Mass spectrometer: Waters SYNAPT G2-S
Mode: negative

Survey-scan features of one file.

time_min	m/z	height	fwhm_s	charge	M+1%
12.61	408.991	6.1e2	29	-	-
12.61	195.019	5.1e2	49	-	-
12.61	249.036	5.1e2	39	-	-
12.61	510.349	4.2e2	19	-	-
12.63	316.947	5.3e2	39	-	-
12.63	167.033	5.0e2	20	-	-
12.63	270.981	4.3e2	41	-	-
12.63	252.052	4.1e2	14	-	-
12.63	399.024	4.0e2	20	-	-
12.66	187.008	8.2e2	6	-	-
12.66	352.019	6.1e2	14	-	-
12.66	341.268	5.1e2	8	-	-
12.66	143.927	5.1e2	10	-	-
12.66	146.987	5.0e2	55	-	-
12.66	569.332	4.6e2	16	-	-
12.67	238.913	1.0e3	17	-	-
12.67	291.006	4.6e2	39	-	-
12.69	235.011	9.2e2	56	-	-
12.69	316.002	7.3e2	60	-	-
12.69	329.997	6.3e2	19	-	-
12.71	218.005	1.4e3	58	-	-
12.71	197.023	6.4e2	36	-	-
12.73	192.989	1.1e3	31	-	-
12.73	645.530	4.8e2	13	-	-
12.73	299.031	4.5e2	20	-	-
12.74	238.011	1.9e3	122	1	26
12.74	300.991	1.1e3	42	-	-
12.74	381.194	8.9e2	4	-	-
12.74	224.030	6.2e2	5	-	-
12.74	101.934	6.0e2	74	-	-
12.74	455.012	4.8e2	42	-	-
12.74	289.986	4.7e2	20	-	-
12.74	343.213	4.5e2	15	-	-
12.76	365.060	1.9e3	5	1	18
12.76	465.052	1.4e3	25	-	-
12.76	368.241	1.4e3	5	-	-
12.76	273.016	1.1e3	33	-	-
12.76	419.237	8.7e2	6	-	-
12.76	294.181	7.9e2	9	-	-
12.76	487.224	7.9e2	6	-	-
12.76	223.019	7.6e2	21	-	-
12.76	143.924	6.3e2	13	-	-
12.76	431.192	6.0e2	9	-	-
12.76	283.001	5.3e2	38	-	-
12.76	280.167	4.8e2	28	-	-
12.76	412.192	4.8e2	9	-	-
12.76	311.169	4.3e2	26	-	-
12.78	309.279	1.5e3	4	-	-
12.78	341.223	8.9e2	8	-	-
12.78	257.002	6.9e2	45	-	-
12.78	146.988	5.0e2	22	-	-
12.78	262.993	4.6e2	26	-	-
12.78	252.055	4.3e2	44	-	-
12.78	302.003	4.2e2	72	-	-
12.81	262.011	1.2e3	108	-	-
12.81	263.006	5.3e2	7	-	-
12.84	252.027	4.5e2	8	-	-
12.86	667.514	6.1e2	15	-	-
12.86	316.947	6.1e2	28	-	-
12.86	304.077	5.2e2	16	-	-
12.86	159.103	4.8e2	22	-	-
12.86	380.891	4.3e2	38	-	-
12.88	443.246	1.7e3	5	-	-
12.89	873.701	9.9e2	12	-	-
12.89	322.013	5.4e2	57	-	-
12.91	267.144	5.6e2	26	-	-
12.91	270.979	4.7e2	9	-	-
12.93	248.961	9.7e2	34	-	-
12.93	100.926	4.9e2	7	-	-
12.94	321.211	6.0e2	17	-	-
12.94	168.008	5.8e2	78	-	-
12.94	165.041	5.2e2	33	-	-
12.94	136.863	4.8e2	16	-	-
12.96	425.362	1.5e3	8	1	23
12.96	326.988	4.0e2	25	-	-
12.98	225.026	5.2e2	7	-	-
12.98	143.926	4.1e2	10	-	-
13.00	305.022	4.5e2	44	-	-
13.00	285.016	4.2e2	10	-	-
13.02	875.702	7.5e2	24	-	-
13.02	89.025	6.3e2	34	-	-
13.06	180.973	5.8e2	55	-	-
13.06	336.028	4.8e2	78	-	-
13.06	128.011	4.3e2	24	-	-
13.06	233.155	4.1e2	16	-	-
13.08	290.987	4.9e2	35	-	-
13.09	691.540	4.8e2	22	-	-
13.11	455.013	4.7e2	3	-	-
13.13	453.394	7.0e2	11	1	26
13.14	369.300	8.3e2	6	-	-
13.14	355.021	4.2e2	24	-	-
13.18	197.021	5.0e2	13	-	-
13.18	322.012	4.5e2	15	-	-
13.18	301.999	4.4e2	18	-	-
13.18	399.024	4.1e2	6	-	-
13.21	921.704	7.2e2	10	1	44
13.21	186.998	4.7e2	8	-	-
13.22	195.020	5.3e2	12	-	-
13.24	187.008	4.3e2	22	-	-
13.26	209.081	9.8e2	8	-	-
13.31	213.055	6.2e2	11	-	-
13.31	323.223	4.0e2	5	-	-
13.33	239.067	5.6e2	12	-	-
13.33	277.067	4.3e2	7	-	-
13.34	149.995	1.6e3	5	-	-
13.34	274.886	5.3e2	4	-	-
13.34	408.991	4.1e2	22	-	-
13.36	180.990	1.3e3	4	-	-
13.36	194.989	1.2e3	4	-	-
13.36	380.892	1.0e3	4	-	-
13.36	204.970	9.8e2	4	-	-
13.36	348.953	7.6e2	4	-	-
13.36	243.986	4.6e2	5	-	-
13.39	266.986	1.7e3	4	-	-
13.39	235.101	1.4e3	5	-	-
13.39	138.961	1.2e3	5	-	-
13.39	96.960	9.3e2	6	-	-
13.39	98.942	7.8e2	5	-	-
13.39	185.012	5.8e2	4	-	-
13.41	242.986	1.9e3	4	-	-
13.41	144.924	1.9e3	10	-	-
13.41	367.216	1.7e3	5	-	-
13.41	425.256	1.5e3	7	-	-
13.41	395.246	1.3e3	6	-	-
13.41	440.929	8.4e2	6	-	-
13.41	239.835	6.7e2	4	-	-
13.42	303.199	1.6e3	5	-	-
13.42	339.199	1.6e3	4	-	-
13.42	433.096	1.4e3	4	-	-
13.42	328.162	1.4e3	5	-	-
13.42	290.783	1.2e3	4	-	-
13.42	375.093	6.0e2	4	-	-
13.44	186.875	1.9e3	4	-	-
13.44	176.860	1.7e3	4	-	-
13.44	394.755	1.7e3	4	-	-
13.44	286.801	1.6e3	5	-	-
13.44	348.749	1.3e3	3	-	-
13.44	183.856	1.1e3	5	-	-
13.44	213.867	9.7e2	5	-	-
13.44	167.861	9.0e2	5	-	-
13.44	102.933	5.2e2	18	-	-
13.46	172.864	1.7e3	5	-	-
13.46	416.736	1.2e3	3	-	-
13.46	196.904	8.8e2	8	-	-
13.46	599.192	8.7e2	4	-	-
13.46	384.764	8.5e2	4	-	-
13.46	372.806	8.2e2	6	-	-
13.46	159.893	7.7e2	8	-	-
13.46	308.098	7.5e2	12	-	-
13.46	422.789	6.6e2	6	-	-
13.46	174.887	5.2e2	5	-	-
13.46	232.925	5.2e2	9	-	-
13.48	430.804	1.1e3	10	-	-
13.48	362.816	1.1e3	5	-	-
13.48	195.906	9.8e2	14	-	-
13.48	344.813	8.5e2	6	-	-
13.48	191.919	8.0e2	4	-	-
13.48	251.841	7.7e2	4	-	-
13.48	329.576	7.3e2	6	2	53
13.48	266.850	6.5e2	4	-	-
13.48	338.580	6.4e2	10	-	-
13.48	176.896	6.4e2	5	-	-
13.48	346.815	6.1e2	8	-	-
13.48	161.908	6.0e2	10	-	-
13.48	235.909	5.9e2	8	-	-
13.48	326.801	5.6e2	9	-	-
13.48	354.827	5.5e2	10	-	-
13.48	172.957	5.4e2	11	-	-
13.48	414.802	5.3e2	4	-	-
13.48	285.941	5.3e2	6	-	-
13.48	134.866	4.9e2	4	-	-
13.48	230.882	4.8e2	6	-	-
13.48	157.931	4.2e2	13	-	-
13.49	300.809	1.1e3	7	-	-
13.49	200.881	9.4e2	10	-	-
13.49	499.291	8.0e2	11	-	-
13.49	196.921	7.1e2	11	-	-
13.49	464.281	7.1e2	5	-	-
13.49	192.911	6.3e2	7	-	-
13.49	262.854	4.7e2	5	-	-
13.49	244.887	4.6e2	10	-	-
13.49	483.297	4.6e2	7	-	-
13.49	520.771	4.4e2	8	-	-
13.51	166.911	1.9e3	12	-	-
13.51	332.843	9.7e2	7	-	-
13.51	154.948	6.3e2	12	-	-
13.51	436.782	5.8e2	9	-	-
13.51	170.944	5.1e2	9	-	-
13.51	408.821	5.0e2	10	-	-
13.51	228.893	4.2e2	8	-	-
13.51	212.979	4.2e2	8	-	-
13.53	562.249	9.8e2	8	-	-
13.53	264.856	8.4e2	10	-	-
13.53	258.084	6.4e2	10	-	-
13.53	171.947	6.2e2	11	-	-
13.53	368.795	5.7e2	10	-	-
13.53	430.836	5.5e2	6	-	-
13.53	164.928	5.0e2	9	-	-
13.53	196.870	5.0e2	8	-	-
13.53	426.830	4.9e2	21	-	-
13.53	358.843	4.8e2	11	-	-
13.53	400.830	4.3e2	8	-	-
13.53	340.835	4.2e2	9	-	-
13.53	266.853	4.1e2	7	-	-
13.54	482.290	9.9e2	10	-	-
13.54	336.856	8.3e2	11	-	-
13.54	184.916	5.9e2	12	-	-
13.54	352.828	5.5e2	10	-	-
13.54	180.900	5.5e2	11	-	-
13.54	583.218	5.2e2	11	-	-
13.54	404.844	4.9e2	9	-	-
13.54	468.855	4.9e2	8	-	-
13.54	376.884	4.6e2	9	-	-
13.54	226.877	4.1e2	9	-	-
13.57	268.868	1.6e3	11	-	-
13.57	272.883	9.7e2	11	-	-
13.57	320.886	7.9e2	9	-	-
13.57	332.880	5.5e2	11	-	-
13.57	472.833	5.0e2	7	-	-
13.57	547.835	4.1e2	9	-	-
13.59	616.220	1.0e3	5	-	-
13.59	148.900	1.0e3	11	-	-
13.59	321.605	8.8e2	7	-	-
13.59	478.260	6.7e2	7	-	-
13.59	104.954	6.3e2	11	-	-
13.59	322.612	6.0e2	9	-	-
13.59	666.195	5.8e2	8	-	-
13.59	400.865	5.6e2	8	-	-
13.59	297.615	5.3e2	7	-	-
13.59	404.840	5.0e2	9	-	-
13.59	572.850	4.9e2	6	-	-
13.59	129.937	4.5e2	12	-	-
13.61	534.840	1.9e3	11	-	-
13.61	253.064	1.7e3	11	2	32
13.61	232.059	1.5e3	7	-	-
13.61	480.277	1.4e3	15	-	-
13.61	295.609	9.9e2	11	-	-
13.61	616.199	8.0e2	7	-	-
13.61	254.072	7.0e2	8	-	-
13.61	247.074	6.9e2	7	-	-
13.61	252.573	6.9e2	6	-	-
13.61	231.050	6.8e2	5	-	-
13.61	89.025	6.7e2	9	-	-
13.61	444.872	6.4e2	8	-	-
13.61	872.169	6.2e2	8	-	-
13.61	137.036	6.2e2	6	-	-
13.61	576.227	6.0e2	6	-	-
13.61	529.116	4.1e2	10	-	-
13.62	602.827	1.4e3	9	-	-
13.62	462.266	1.3e3	14	1	48
13.62	804.183	1.2e3	9	-	-
13.62	347.601	9.4e2	10	2	56
13.62	292.986	8.8e2	10	-	-
13.62	481.281	8.3e2	4	-	-
13.62	278.606	7.8e2	14	-	-
13.62	586.853	7.4e2	5	-	-
13.62	240.929	6.9e2	17	-	-
13.62	239.084	6.7e2	11	-	-
13.62	650.202	5.9e2	9	-	-
13.62	540.817	5.4e2	27	-	-
13.62	428.960	5.3e2	6	-	-
13.62	737.204	4.6e2	7	-	-
13.64	238.931	1.8e3	15	-	-
13.64	306.918	1.6e3	15	-	-
13.64	102.957	1.1e3	13	-	-
13.64	157.012	1.1e3	10	-	-
13.64	766.768	8.0e2	10	-	-
13.64	360.972	7.3e2	10	-	-
13.64	722.828	6.5e2	18	-	-
13.64	562.805	6.3e2	17	-	-
13.64	376.903	6.1e2	4	-	-
13.64	496.947	6.0e2	10	-	-
13.64	450.882	5.9e2	7	-	-
13.64	298.942	4.8e2	24	-	-
13.64	672.815	4.2e2	5	-	-
13.66	886.768	1.7e3	6	-	-
13.66	614.820	1.7e3	14	-	-
13.66	426.921	1.6e3	8	-	-
13.66	442.892	1.5e3	8	-	-
13.66	954.754	1.4e3	6	-	-
13.66	510.880	1.4e3	10	-	-
13.66	578.866	1.4e3	10	-	-
13.66	374.905	1.2e3	11	-	-
13.66	660.857	9.8e2	7	-	-
13.66	972.793	9.1e2	4	-	-
13.66	932.805	9.0e2	5	-	-
13.66	828.834	8.9e2	5	-	-
13.66	766.763	8.6e2	13	-	-
13.66	494.908	8.2e2	11	-	-
13.66	308.917	7.5e2	6	-	-
13.66	698.867	6.9e2	4	-	-
13.66	339.910	6.4e2	12	-	-
13.66	548.854	4.2e2	8	-	-
13.66	502.903	4.2e2	9	-	-
13.68	1030.807	1.6e3	4	-	-
13.68	1038.793	1.6e3	5	-	-
13.68	758.861	1.6e3	5	-	-
13.68	800.841	1.4e3	5	-	-
13.68	895.338	1.3e3	4	-	-
13.68	1022.744	1.3e3	6	-	-
13.68	918.799	1.2e3	5	-	-
13.68	646.853	1.1e3	11	-	-
13.68	562.896	1.1e3	9	-	-
13.68	1000.788	1.0e3	5	-	-
13.68	1006.785	1.0e3	5	-	-
13.68	592.871	1.0e3	7	-	-
13.68	630.883	9.3e2	6	-	-
13.68	850.812	8.8e2	5	-	-
13.68	922.809	8.6e2	5	-	-
13.68	907.798	7.9e2	4	-	-
13.68	941.790	7.8e2	5	-	-
13.68	796.829	7.5e2	6	-	-
13.68	1084.753	7.0e2	5	-	-
13.68	1058.784	6.4e2	5	-	-
13.68	662.825	6.3e2	9	-	-
13.68	358.935	6.0e2	12	-	-
13.68	456.897	5.9e2	12	-	-
13.68	970.724	5.7e2	9	-	-
13.68	512.876	5.6e2	16	-	-
13.68	294.953	5.5e2	21	-	-
13.68	392.893	5.2e2	13	-	-
13.68	222.961	4.6e2	16	-	-
13.68	444.891	4.3e2	20	-	-
13.69	970.809	2.0e3	5	-	-
13.69	1072.788	1.9e3	4	-	-
13.69	734.824	1.9e3	8	-	-
13.69	802.811	1.8e3	7	-	-
13.69	786.837	1.6e3	5	-	-
13.69	766.850	1.6e3	5	-	-
13.69	854.825	1.5e3	5	-	-
13.69	668.837	1.4e3	5	-	-
13.69	910.806	1.3e3	4	-	-
13.69	870.796	1.3e3	8	-	-
13.69	538.883	1.3e3	6	-	-
13.69	842.821	1.2e3	5	-	-
13.69	978.794	1.2e3	4	-	-
13.69	946.799	1.1e3	3	-	-
13.69	1096.746	1.1e3	7	-	-
13.69	864.815	9.8e2	5	1	76
13.69	1028.759	9.8e2	4	-	-
13.69	1014.781	9.7e2	5	-	-
13.69	986.782	9.7e2	4	-	-
13.69	902.740	9.4e2	8	-	-
13.69	290.948	9.4e2	13	-	-
13.69	1074.761	9.3e2	5	-	-
13.69	903.323	9.3e2	5	-	-
13.69	728.837	9.3e2	9	-	-
13.69	892.789	9.2e2	6	-	-
13.69	264.933	9.1e2	7	-	-
13.69	834.754	8.9e2	10	-	-
13.69	804.811	8.3e2	7	-	-
13.69	594.839	8.1e2	11	-	-
13.69	782.825	8.0e2	5	-	-
13.69	839.814	7.8e2	5	-	-
13.69	880.788	7.4e2	8	-	-
13.69	873.803	7.2e2	5	-	-
13.69	937.315	7.2e2	4	2	90
13.69	1140.774	7.0e2	4	-	-
13.69	998.799	6.9e2	4	-	-
13.69	524.885	6.5e2	15	-	-
13.69	698.780	6.4e2	11	-	-
13.69	1158.714	6.1e2	4	-	-
13.69	875.800	6.0e2	8	-	-
13.69	738.799	5.6e2	14	-	-
13.69	973.783	4.9e2	6	-	-
13.69	632.921	4.5e2	9	-	-
13.71	756.814	1.9e3	6	-	-
13.71	688.829	1.7e3	7	-	-
13.71	464.877	1.6e3	12	-	-
13.71	824.801	1.6e3	5	-	-
13.71	398.886	1.5e3	24	-	-
13.71	532.863	1.4e3	9	-	-
13.71	552.854	1.2e3	8	-	-
13.71	938.791	1.2e3	7	-	-
13.71	960.775	1.1e3	4	-	-
13.71	736.822	7.8e2	9	-	-
13.71	909.789	7.7e2	5	-	-
13.71	325.905	7.2e2	22	-	-
13.71	714.840	7.1e2	9	-	-
13.71	948.769	6.7e2	6	-	-
13.71	327.904	6.5e2	11	-	-
13.71	602.846	6.4e2	13	-	-
13.71	534.861	5.3e2	11	-	-
13.71	362.939	5.0e2	16	-	-
13.71	616.823	4.5e2	14	-	-
13.73	393.892	9.8e2	14	-	-
13.73	484.869	8.0e2	6	-	-
13.73	806.789	7.1e2	11	-	-
13.73	466.873	6.9e2	15	-	-
13.73	630.792	5.9e2	17	-	-
13.76	686.789	5.3e2	10	-	-
13.77	466.853	1.6e3	15	1	22
13.77	494.817	5.3e2	20	-	-
13.77	550.813	4.9e2	9	-	-
13.79	670.814	8.9e2	18	-	-
13.79	284.931	6.3e2	11	-	-
13.79	618.802	6.0e2	6	-	-
13.81	518.868	1.1e3	17	-	-
13.81	586.857	1.0e3	14	-	-
13.81	376.883	8.4e2	7	-	-
